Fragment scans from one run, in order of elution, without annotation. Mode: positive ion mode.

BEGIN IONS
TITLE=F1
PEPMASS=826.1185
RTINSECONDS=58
188.071 25
189.075 4
205.097 17
622.029 100
623.031 15
END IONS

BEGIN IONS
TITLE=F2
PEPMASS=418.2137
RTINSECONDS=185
119.048 8
129.102 9
136.076 100
147.043 6
147.112 12
187.111 7
203.068 9
244.167 21
251.104 6
394.126 7
END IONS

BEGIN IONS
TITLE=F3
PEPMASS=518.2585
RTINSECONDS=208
127.088 15
136.076 13
142.086 25
187.107 100
217.081 9
356.157 20
373.183 14
411.212 54
411.715 20
453.206 9
END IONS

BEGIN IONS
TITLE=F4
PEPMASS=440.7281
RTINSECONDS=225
70.065 9
110.073 8
126.052 11
136.077 29
183.150 22
211.147 10
229.155 100
230.159 10
326.209 98
327.211 18
END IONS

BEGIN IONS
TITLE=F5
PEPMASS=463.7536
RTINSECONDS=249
120.082 28
126.055 18
169.133 30
195.114 20
197.129 33
217.136 32
245.117 100
342.181 42
358.213 18
455.267 23
END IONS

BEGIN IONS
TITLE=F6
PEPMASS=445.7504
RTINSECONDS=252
86.097 55
89.061 72
133.085 100
215.141 55
226.122 51
229.155 79
340.161 69
349.184 55
393.210 64
435.231 58
END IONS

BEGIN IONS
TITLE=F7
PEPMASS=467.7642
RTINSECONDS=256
89.060 68
99.044 48
110.072 50
133.086 79
152.058 100
305.156 35
347.172 32
349.184 38
435.213 40
437.236 54
END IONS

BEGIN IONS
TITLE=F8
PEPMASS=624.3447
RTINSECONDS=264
86.097 7
183.113 12
201.124 42
228.135 6
229.119 15
244.093 6
322.188 7
435.273 6
540.007 10
622.030 100
END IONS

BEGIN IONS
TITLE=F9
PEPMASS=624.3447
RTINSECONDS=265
201.125 11
229.119 3
477.990 5
540.007 11
558.016 5
622.029 100
END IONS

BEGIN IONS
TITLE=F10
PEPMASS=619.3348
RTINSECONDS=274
331.955 9
393.972 20
413.974 10
415.974 12
455.989 15
475.992 19
477.990 30
540.007 100
541.004 10
558.016 36
END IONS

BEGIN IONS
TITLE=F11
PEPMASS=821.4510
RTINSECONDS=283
143.116 16
226.119 46
355.161 45
454.230 15
727.887 17
736.398 100
736.898 78
737.402 45
737.903 12
821.454 13
END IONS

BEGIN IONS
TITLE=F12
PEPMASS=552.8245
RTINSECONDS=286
86.096 18
136.076 82
193.098 100
221.092 32
258.108 17
271.178 15
288.204 21
371.194 16
401.289 21
514.372 18
END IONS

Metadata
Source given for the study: food metagenome
Acquired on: maXis
Study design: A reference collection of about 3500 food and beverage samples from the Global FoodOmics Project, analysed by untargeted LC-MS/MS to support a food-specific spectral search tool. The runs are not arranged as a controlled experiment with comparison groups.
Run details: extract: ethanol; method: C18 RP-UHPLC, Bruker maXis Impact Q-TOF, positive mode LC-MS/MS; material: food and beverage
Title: Global Foodomics dataset 3500
Repository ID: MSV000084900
